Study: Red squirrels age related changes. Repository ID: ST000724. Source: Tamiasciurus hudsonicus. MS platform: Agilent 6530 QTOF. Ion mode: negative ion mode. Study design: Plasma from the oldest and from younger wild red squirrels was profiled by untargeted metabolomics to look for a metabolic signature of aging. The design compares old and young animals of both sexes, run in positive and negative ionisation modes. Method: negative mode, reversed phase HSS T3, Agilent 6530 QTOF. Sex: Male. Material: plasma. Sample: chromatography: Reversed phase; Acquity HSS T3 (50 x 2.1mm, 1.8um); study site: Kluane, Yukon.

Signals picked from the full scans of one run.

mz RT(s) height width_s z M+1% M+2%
495.369 1381 1.4e4 3 1 37 -
904.585 1381 9.8e3 6 1 44 -
876.560 1382 1.6e4 7 1 52 -
407.317 1383 1.9e4 3 1 29 6
902.570 1383 1.6e4 14 1 47 -
834.550 1383 7.4e4 4 1 46 14
269.248 1383 2.2e4 3 1 19 -
830.520 1383 1.3e4 20 1 47 -
713.520 1384 1.1e4 5 1 45 17
824.517 1384 9.9e3 7 1 49 55
307.264 1384 3.5e4 3 1 24 3
874.546 1385 1.2e4 4 1 55 -
832.537 1386 1.1e5 5 1 46 -
918.571 1386 1.1e4 12 1 53 -
894.606 1386 1.7e4 6 1 56 -
822.511 1386 1.1e4 5 1 58 -
860.565 1387 3.3e4 6 - - -
858.551 1389 5.8e4 5 1 48 -
812.510 1389 2.0e4 9 - - -
842.555 1389 1.6e4 3 1 53 27
900.558 1389 3.4e4 8 1 54 -
217.952 1392 1.5e4 8 1 21 5
144.923 1392 9.4e3 6 1 16 26
456.219 1393 3.3e4 6 1 36 -
412.193 1393 9.4e3 2 - - -
878.577 1393 3.5e4 4 1 50 17
694.487 1394 4.3e4 4 1 52 19
796.514 1394 9.9e3 7 1 47 -
283.265 1394 5.6e5 3 1 18 2
351.252 1394 5.7e4 4 1 20 3
589.518 1394 3.8e4 3 1 37 9
907.728 1394 3.2e4 3 1 60 55
650.459 1394 2.1e4 3 1 60 20
329.270 1394 2.0e4 3 1 21 4
669.462 1394 1.4e4 4 1 45 50
383.190 1394 1.2e4 4 1 36 11
932.755 1394 1.0e4 3 1 67 28
834.551 1395 3.4e4 5 1 47 19
840.539 1396 1.2e4 8 1 53 -
818.557 1397 6.1e4 4 1 46 14
309.280 1399 4.5e4 3 1 22 5
377.267 1399 1.4e4 3 1 27 -
482.235 1399 1.1e4 4 1 38 -
862.581 1400 1.1e5 5 1 47 14
852.548 1400 1.4e4 7 1 47 54
798.528 1400 9.7e3 6 1 49 -
844.570 1400 2.3e4 5 1 53 -
774.528 1400 2.1e4 4 1 45 16
693.494 1400 1.1e4 6 - - -
930.568 1400 1.0e4 5 1 50 -
860.567 1402 1.5e5 6 1 54 -
850.538 1402 1.5e4 7 1 50 -
772.514 1403 1.6e4 6 1 49 -
928.554 1403 1.3e4 7 1 55 -
217.952 1404 2.3e4 18 1 18 6
173.926 1404 9.9e3 5 - - -
691.479 1405 1.2e4 6 1 45 -
816.540 1405 4.5e4 8 1 47 -
888.593 1408 1.2e4 7 1 49 27
842.555 1409 2.5e4 7 1 50 -
862.582 1413 1.2e5 5 1 48 14
852.551 1413 1.5e4 5 1 49 46
930.569 1413 1.4e4 5 1 54 20
774.529 1413 1.0e4 4 1 48 16
695.510 1415 1.1e4 6 1 43 20
846.587 1416 1.1e5 4 1 50 15
758.534 1416 1.5e4 4 1 45 24
836.557 1416 1.4e4 5 1 49 48
914.574 1416 1.3e4 5 1 51 20
886.578 1418 2.2e4 6 1 53 -
870.586 1419 1.2e4 5 1 55 -
693.495 1420 1.3e4 7 1 46 -
683.466 1420 1.1e4 6 1 42 44
311.296 1420 2.8e4 3 1 24 4
484.250 1420 1.9e4 4 1 36 10
719.534 1420 1.1e4 4 1 48 16
337.311 1424 1.1e4 3 1 26 -
745.550 1426 2.5e4 4 1 46 12
844.573 1427 1.0e5 10 1 50 -
834.544 1427 1.5e4 10 1 47 -
912.560 1427 1.5e4 10 1 50 -
765.576 1429 1.0e4 4 1 46 14
733.551 1432 4.1e4 4 1 44 12
130.944 1435 4.8e4 7 1 12 4
100.934 1435 3.4e4 7 1 14 -
446.377 1435 2.7e4 4 1 32 6
421.227 1435 2.4e4 6 1 24 8
144.923 1435 1.4e4 9 1 16 -
669.487 1435 1.3e4 4 1 45 46
581.366 1435 5.3e5 4 1 32 40
870.586 1435 1.2e4 9 1 55 -
679.515 1435 1.1e4 4 1 45 13
305.180 1436 8.2e4 3 1 17 6
591.394 1436 4.1e4 3 1 34 13
744.564 1438 1.5e4 3 1 51 14
734.537 1438 1.0e4 3 1 43 -
892.534 1439 1.3e4 5 1 50 16
824.547 1440 6.1e4 4 1 49 14
814.518 1440 9.3e3 5 1 51 49
846.587 1442 1.4e4 5 1 53 -
737.538 1445 3.0e4 6 1 45 42
747.568 1446 3.0e5 5 1 44 11
720.519 1446 1.7e4 4 1 49 14
815.554 1447 2.3e4 6 1 48 14
600.520 1449 9.9e3 4 1 36 9
788.975 1450 1.1e4 21 1 19 -
850.561 1450 5.3e4 4 1 50 15
788.545 1451 1.4e4 4 1 51 -
339.327 1452 4.7e4 3 1 25 3
407.315 1452 1.1e4 4 1 26 -
826.562 1453 1.5e5 5 1 49 14
800.546 1453 9.2e4 5 1 45 12
738.509 1453 3.0e4 3 1 43 15
773.580 1455 1.5e4 4 1 50 17
749.582 1459 2.5e4 4 1 45 -
850.562 1461 4.4e4 4 1 56 -
761.582 1462 1.7e4 4 - - -
762.570 1462 9.9e3 2 - - -
852.576 1463 2.5e4 5 1 47 15
894.549 1464 1.6e4 15 1 54 17
816.533 1464 1.6e4 4 1 49 45
826.562 1465 1.9e5 4 1 49 13
738.509 1466 6.0e4 4 1 44 12
802.563 1468 4.8e5 5 1 46 12
714.509 1469 1.5e5 4 1 40 10
792.533 1469 2.6e4 7 1 44 53
582.511 1469 7.6e4 3 1 38 8
788.525 1469 1.8e4 3 1 51 19
870.549 1471 1.6e4 5 1 48 18
217.952 1472 1.1e4 10 1 21 -
852.577 1473 6.9e4 4 1 51 14
764.525 1475 4.1e4 4 1 49 14
828.578 1476 2.7e5 6 1 51 14
740.525 1476 1.6e5 4 1 44 11
896.565 1478 1.4e4 12 1 55 18
608.526 1480 2.3e4 3 1 38 10
775.598 1481 8.5e4 4 1 50 14
687.546 1481 1.7e4 3 1 43 12
746.516 1481 9.7e3 4 1 54 -
740.526 1481 1.1e5 4 1 45 15
504.271 1481 1.8e4 5 1 28 10
887.567 1482 2.5e4 4 1 47 21
852.578 1482 2.4e4 4 1 54 -
144.923 1482 2.3e4 6 1 15 26
861.553 1482 2.1e4 4 1 50 -
987.714 1482 1.9e4 5 1 57 -
885.554 1482 1.7e4 4 1 56 -
325.184 1482 1.4e4 6 1 23 8
810.565 1482 1.4e4 4 1 60 -
507.274 1482 1.2e4 5 1 29 9
989.725 1482 1.1e4 5 1 59 43
728.527 1482 1.0e4 4 1 52 17
112.986 1482 8.6e4 5 1 3 1
764.525 1482 4.1e4 4 - - -
765.538 1482 2.2e4 3 - - -
818.550 1482 2.0e4 10 1 52 49
485.273 1482 1.5e4 4 - - -
657.475 1482 1.4e4 4 1 44 14
768.555 1482 1.4e4 4 1 51 23
985.699 1482 1.1e4 5 1 62 -
773.541 1482 1.0e4 5 - - -
465.305 1482 9.6e3 4 1 27 12
518.289 1483 2.7e4 6 1 29 7
710.514 1483 1.3e4 3 1 49 20
878.592 1483 1.2e4 4 1 60 26
722.514 1483 8.5e4 3 1 45 16
584.527 1483 6.7e4 4 1 37 8
100.934 1483 4.8e4 6 1 13 8
574.498 1483 2.2e4 3 1 38 40
840.577 1483 1.9e4 4 1 57 29
790.536 1483 1.3e4 4 1 52 -
130.944 1484 5.7e4 7 1 13 -
514.277 1484 5.1e4 6 1 45 13
752.526 1484 1.6e4 3 1 54 -
778.561 1485 2.7e4 4 1 47 14
628.552 1485 1.4e4 4 1 39 11
816.577 1487 6.7e4 4 1 47 -
854.592 1487 3.1e4 8 1 52 19
818.557 1489 1.5e4 4 - - -
828.578 1490 1.6e5 5 1 50 14
740.524 1490 3.7e4 5 1 45 12
748.528 1493 1.6e4 4 1 49 15
804.579 1494 2.7e5 6 1 47 12
716.525 1494 2.6e4 4 1 42 12
794.549 1494 2.2e4 6 1 59 50
367.359 1495 3.5e4 4 1 25 3
435.346 1495 1.1e4 4 1 28 4
872.565 1496 1.7e4 8 1 53 17
217.952 1499 1.4e4 10 1 19 -
878.593 1499 4.2e4 4 1 50 21
838.597 1499 1.4e4 5 1 54 16
790.551 1502 9.7e3 6 1 53 22
844.564 1504 1.4e4 4 1 53 -
659.489 1504 1.4e4 4 1 47 15
854.594 1505 2.1e5 4 1 51 14
766.541 1507 3.4e5 4 1 47 12
830.594 1508 3.1e5 9 1 50 13
742.541 1510 6.7e5 4 1 46 11
724.529 1511 4.3e4 4 1 46 14
822.575 1511 1.3e4 9 1 48 13
